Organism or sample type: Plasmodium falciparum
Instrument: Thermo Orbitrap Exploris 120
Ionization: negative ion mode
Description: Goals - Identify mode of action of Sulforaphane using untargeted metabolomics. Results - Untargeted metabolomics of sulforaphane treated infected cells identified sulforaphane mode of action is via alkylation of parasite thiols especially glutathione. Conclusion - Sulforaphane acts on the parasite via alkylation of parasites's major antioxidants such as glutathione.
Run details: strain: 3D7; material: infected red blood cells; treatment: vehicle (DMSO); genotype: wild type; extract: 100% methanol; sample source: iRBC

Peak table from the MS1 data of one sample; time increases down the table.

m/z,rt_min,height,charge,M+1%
633.176,9.68,8.7e4,-,-
209.067,9.68,8.0e4,-,-
503.352,9.68,7.4e4,-,-
299.136,9.68,6.9e4,-,-
337.104,9.69,1.9e5,-,-
801.481,9.69,8.1e4,1,68
283.256,9.69,7.1e4,-,-
677.442,9.69,7.0e4,-,-
194.906,9.71,6.4e5,-,-
796.436,9.71,2.7e5,-,-
587.231,9.71,1.5e5,-,-
195.906,9.71,1.1e5,-,-
105.019,9.72,2.0e5,-,-
646.107,9.74,9.5e4,-,-
531.255,9.74,9.4e4,-,-
342.076,9.75,7.2e4,-,-
731.529,9.77,2.8e5,-,-
150.042,9.77,1.6e5,-,-
255.082,9.77,7.9e4,-,-
243.099,9.77,6.9e4,-,-
122.976,9.78,2.9e5,-,-
547.317,9.78,2.9e5,-,-
576.316,9.78,2.5e5,-,-
855.545,9.78,1.8e5,1,44
511.111,9.78,1.5e5,-,-
368.157,9.78,1.1e5,-,-
594.326,9.78,1.0e5,-,-
932.595,9.78,1.0e5,-,-
87.009,9.80,6.1e5,-,-
236.078,9.80,3.3e5,1,12
464.174,9.80,2.1e5,-,-
302.136,9.80,2.1e5,-,-
529.162,9.80,1.8e5,1,20
275.068,9.80,1.7e5,-,-
697.380,9.80,1.5e5,-,-
320.092,9.80,1.0e5,-,-
494.189,9.80,9.7e4,-,-
93.020,9.80,6.6e4,-,-
705.423,9.81,6.0e5,1,35
209.060,9.81,1.7e5,-,-
533.253,9.81,8.5e4,-,-
307.041,9.83,9.8e4,-,-
931.591,9.84,1.9e5,-,-
444.246,9.84,1.5e5,-,-
282.084,9.86,8.6e4,-,-
316.115,9.87,1.6e5,-,-
100.986,9.87,7.3e4,-,-
321.049,9.89,3.3e5,1,13
143.915,9.89,1.3e5,-,-
117.929,9.89,7.8e4,-,-
129.019,9.92,4.3e5,-,-
364.118,9.98,3.9e5,1,19
594.202,9.98,1.0e5,-,-
385.110,9.98,8.7e4,-,-
473.311,9.98,8.3e4,-,-
632.173,10.00,2.0e5,-,-
111.020,10.00,1.9e5,-,-
405.096,10.00,1.1e5,-,-
201.088,10.00,8.4e4,-,-
232.094,10.01,3.1e5,-,-
326.119,10.01,2.6e5,-,-
172.958,10.03,1.2e5,-,-
93.020,10.03,7.1e4,-,-
255.242,10.04,7.1e4,-,-
202.048,10.06,2.9e5,-,-
85.029,10.06,1.2e5,-,-
75.009,10.07,1.9e5,-,-
556.274,10.07,9.8e4,-,-
487.252,10.09,2.3e5,-,-
329.124,10.09,1.4e5,-,-
301.152,10.09,1.1e5,-,-
813.534,10.09,7.8e4,-,-
413.136,10.09,6.9e4,-,-
391.154,10.10,6.2e5,1,16
587.366,10.10,4.8e5,1,27
632.399,10.10,2.0e5,1,39
383.122,10.10,1.3e5,-,-
191.056,10.12,7.4e5,1,7
288.120,10.12,1.8e5,-,-
857.561,10.12,1.2e5,-,-
616.374,10.12,1.2e5,1,33
163.040,10.12,6.6e4,-,-
664.118,10.13,4.0e5,1,26
795.433,10.13,3.3e5,1,39
245.114,10.13,2.3e5,-,-
647.242,10.13,1.0e5,-,-
278.981,10.13,7.5e4,-,-
485.160,10.13,6.6e4,-,-
164.039,10.15,3.3e5,-,-
229.083,10.15,1.5e5,-,-
858.569,10.15,1.2e5,-,-
167.021,10.15,1.1e5,-,-
268.105,10.16,1.5e5,-,-
263.071,10.16,6.6e4,-,-
631.393,10.18,5.7e5,-,-
290.088,10.18,4.6e5,1,12
161.045,10.18,4.0e5,-,-
617.356,10.18,2.9e5,1,35
516.231,10.18,2.5e5,1,31
275.088,10.20,5.3e5,-,-
